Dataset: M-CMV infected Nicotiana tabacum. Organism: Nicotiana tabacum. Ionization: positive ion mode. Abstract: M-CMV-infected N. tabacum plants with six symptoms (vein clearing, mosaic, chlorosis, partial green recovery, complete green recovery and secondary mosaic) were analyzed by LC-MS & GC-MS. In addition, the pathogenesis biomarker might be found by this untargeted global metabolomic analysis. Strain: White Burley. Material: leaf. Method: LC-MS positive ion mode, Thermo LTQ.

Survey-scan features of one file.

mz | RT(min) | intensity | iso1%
505.6 | 4.83 | 2.1e4 | 54
695.3 | 4.83 | 2.1e4 | -
711.5 | 4.83 | 1.9e4 | -
450.3 | 4.83 | 1.8e4 | -
459.4 | 4.83 | 1.6e4 | -
436.1 | 4.83 | 1.3e4 | -
382.2 | 4.83 | 1.3e4 | -
315.3 | 4.84 | 3.4e4 | -
92.2 | 4.84 | 2.8e4 | -
316.3 | 4.84 | 1.8e4 | 32
339.5 | 4.84 | 1.3e4 | -
629.1 | 4.84 | 1.2e4 | -
272.2 | 4.84 | 2.3e4 | -
435.3 | 4.84 | 2.1e4 | -
138.1 | 4.84 | 2.0e4 | -
504.5 | 4.84 | 2.0e4 | -
594.2 | 4.84 | 1.9e4 | -
456.2 | 4.84 | 1.7e4 | -
436.5 | 4.84 | 1.7e4 | -
508.3 | 4.84 | 1.6e4 | -
419.0 | 4.84 | 1.4e4 | -
962.4 | 4.84 | 1.3e4 | -
430.1 | 4.84 | 1.3e4 | -
509.2 | 4.85 | 2.9e4 | -
616.5 | 4.85 | 2.3e4 | -
593.5 | 4.85 | 2.1e4 | -
194.2 | 4.85 | 1.8e4 | -
685.5 | 4.85 | 1.7e4 | -
486.6 | 4.85 | 1.6e4 | -
812.8 | 4.85 | 1.4e4 | -
260.1 | 4.85 | 1.3e4 | -
500.4 | 4.85 | 1.2e4 | -
334.3 | 4.86 | 1.9e4 | -
907.9 | 4.86 | 1.8e4 | -
464.2 | 4.87 | 2.6e4 | -
445.2 | 4.88 | 5.5e4 | -
908.5 | 4.88 | 3.2e4 | 26
363.4 | 4.88 | 2.8e4 | 33
235.0 | 4.88 | 2.4e4 | -
329.2 | 4.88 | 2.1e4 | -
358.2 | 4.88 | 1.9e4 | -
541.3 | 4.88 | 1.8e4 | -
859.7 | 4.88 | 1.3e4 | -
176.1 | 4.88 | 1.3e4 | -
692.6 | 4.88 | 1.3e4 | -
852.9 | 4.88 | 2.8e4 | -
880.3 | 4.88 | 2.0e4 | 44
441.2 | 4.88 | 1.7e4 | 40
462.6 | 4.88 | 1.5e4 | -
543.4 | 4.88 | 1.3e4 | -
250.2 | 4.89 | 5.9e4 | -
374.3 | 4.89 | 1.4e4 | -
829.7 | 4.89 | 1.2e4 | -
295.1 | 4.90 | 1.9e4 | -
878.9 | 4.90 | 1.8e4 | -
396.3 | 4.90 | 1.7e4 | -
726.3 | 4.90 | 1.6e4 | -
286.3 | 4.90 | 1.5e4 | -
348.2 | 4.90 | 3.1e4 | -
331.2 | 4.90 | 2.2e4 | -
212.1 | 4.90 | 1.5e4 | -
731.5 | 4.90 | 1.4e4 | -
340.2 | 4.92 | 4.7e4 | -
542.1 | 4.92 | 3.7e4 | -
322.2 | 4.92 | 2.5e4 | 21
413.4 | 4.92 | 2.3e4 | -
951.7 | 4.92 | 1.3e4 | -
223.2 | 4.93 | 4.9e4 | -
341.1 | 4.93 | 2.1e4 | -
999.0 | 4.93 | 1.4e4 | -
831.3 | 4.93 | 1.3e4 | -
888.3 | 4.93 | 1.2e4 | -
524.0 | 4.93 | 3.1e4 | -
339.4 | 4.93 | 1.9e4 | -
507.4 | 4.94 | 3.4e4 | -
524.3 | 4.94 | 2.9e4 | -
523.3 | 4.94 | 2.3e4 | -
377.4 | 4.94 | 1.6e4 | -
502.4 | 4.94 | 1.6e4 | -
763.1 | 4.94 | 1.6e4 | 47
452.2 | 4.94 | 1.5e4 | -
689.4 | 4.94 | 1.5e4 | -
417.4 | 4.94 | 1.4e4 | -
642.6 | 4.94 | 1.3e4 | -
529.5 | 4.95 | 6.1e4 | 29
677.6 | 4.95 | 5.1e4 | 51
375.3 | 4.95 | 4.6e4 | -
313.2 | 4.95 | 4.3e4 | -
660.8 | 4.95 | 3.7e4 | 54
418.3 | 4.95 | 3.4e4 | 40
733.6 | 4.95 | 3.4e4 | 40
779.0 | 4.95 | 3.3e4 | -
451.4 | 4.95 | 2.0e4 | -
676.5 | 4.95 | 1.9e4 | -
443.3 | 4.95 | 1.7e4 | -
538.2 | 4.95 | 1.6e4 | -
440.8 | 4.95 | 1.5e4 | -
699.7 | 4.95 | 1.4e4 | 52
690.7 | 4.95 | 1.3e4 | -
723.7 | 4.95 | 1.3e4 | -
778.0 | 4.95 | 1.3e4 | -
705.4 | 4.95 | 4.2e4 | -
295.3 | 4.95 | 3.8e4 | -
790.1 | 4.95 | 3.0e4 | -
387.3 | 4.95 | 2.7e4 | -
474.3 | 4.95 | 2.1e4 | 50
880.7 | 4.95 | 1.9e4 | -
420.7 | 4.95 | 1.9e4 | -
455.4 | 4.95 | 1.9e4 | -
607.4 | 4.95 | 1.8e4 | -
722.7 | 4.95 | 1.6e4 | -
603.6 | 4.95 | 1.5e4 | -
877.5 | 4.95 | 1.4e4 | -
725.2 | 4.95 | 1.3e4 | -
511.2 | 4.95 | 1.3e4 | -
492.6 | 4.95 | 1.2e4 | -
460.3 | 4.95 | 1.2e4 | -
552.8 | 4.95 | 1.2e4 | -
372.2 | 4.96 | 6.0e4 | 30
201.1 | 4.96 | 2.8e4 | -
790.5 | 4.96 | 2.6e4 | -
446.3 | 4.96 | 2.1e4 | -
554.5 | 4.96 | 2.0e4 | -
555.5 | 4.96 | 1.9e4 | -
691.5 | 4.96 | 1.8e4 | -
416.2 | 4.96 | 1.7e4 | -
584.3 | 4.96 | 1.6e4 | -
903.7 | 4.96 | 1.6e4 | 91
854.1 | 4.96 | 1.6e4 | -
439.5 | 4.96 | 1.5e4 | -
875.7 | 4.96 | 1.2e4 | -
617.5 | 4.97 | 3.2e4 | 23
612.2 | 4.97 | 2.9e4 | 63
925.6 | 4.97 | 2.5e4 | -
708.2 | 4.97 | 2.1e4 | -
247.3 | 4.97 | 1.8e4 | -
593.5 | 4.97 | 1.7e4 | -
588.2 | 4.97 | 1.6e4 | -
576.4 | 4.97 | 1.3e4 | -
907.8 | 4.97 | 1.3e4 | -
692.5 | 4.97 | 1.3e4 | -
713.7 | 4.97 | 3.2e4 | -
401.4 | 4.97 | 2.3e4 | -
894.2 | 4.97 | 1.4e4 | -
600.2 | 4.97 | 1.3e4 | -
585.6 | 4.98 | 1.7e4 | -
427.4 | 4.98 | 1.4e4 | -
403.4 | 4.98 | 1.3e4 | -
485.1 | 4.99 | 1.8e4 | -
569.5 | 4.99 | 1.7e4 | -
583.5 | 4.99 | 1.4e4 | -
258.3 | 5.00 | 5.9e4 | -
309.2 | 5.00 | 4.2e4 | -
502.2 | 5.00 | 3.5e4 | 36
342.1 | 5.00 | 2.3e4 | -
259.3 | 5.00 | 2.3e4 | -
230.2 | 5.00 | 1.9e4 | -
508.3 | 5.00 | 1.8e4 | -
242.3 | 5.00 | 1.8e4 | -
887.8 | 5.00 | 1.8e4 | -
536.3 | 5.00 | 1.5e4 | -
337.4 | 5.00 | 1.4e4 | -
791.5 | 5.00 | 1.4e4 | -
312.0 | 5.00 | 6.2e4 | -
235.2 | 5.00 | 4.3e4 | -
323.3 | 5.00 | 1.9e4 | -
184.2 | 5.00 | 1.8e4 | -
193.1 | 5.00 | 1.6e4 | -
345.4 | 5.01 | 6.4e4 | -
456.1 | 5.01 | 4.8e4 | -
461.4 | 5.01 | 3.6e4 | -
299.4 | 5.01 | 2.7e4 | -
328.4 | 5.01 | 1.9e4 | -
628.3 | 5.01 | 1.9e4 | -
300.3 | 5.01 | 1.8e4 | -
633.6 | 5.01 | 1.8e4 | -
854.7 | 5.01 | 1.7e4 | -
388.3 | 5.01 | 1.4e4 | -
629.4 | 5.01 | 1.4e4 | -
526.5 | 5.01 | 1.3e4 | -
186.2 | 5.02 | 3.1e4 | -
525.3 | 5.02 | 2.1e4 | -
886.9 | 5.02 | 1.9e4 | -
505.4 | 5.02 | 1.6e4 | -
459.4 | 5.02 | 1.5e4 | -
675.6 | 5.02 | 1.5e4 | -
266.1 | 5.02 | 6.9e4 | -
271.3 | 5.02 | 4.9e4 | -
322.2 | 5.02 | 2.2e4 | -
332.3 | 5.02 | 1.9e4 | -
616.4 | 5.02 | 1.3e4 | -
188.0 | 5.03 | 2.7e4 | -
810.3 | 5.03 | 1.5e4 | 54
272.3 | 5.04 | 6.6e4 | 31
237.1 | 5.04 | 2.7e4 | -
232.1 | 5.04 | 2.5e4 | -
341.4 | 5.04 | 1.8e4 | -
864.6 | 5.04 | 1.6e4 | -
212.2 | 5.04 | 1.4e4 | -
334.3 | 5.04 | 3.7e4 | -
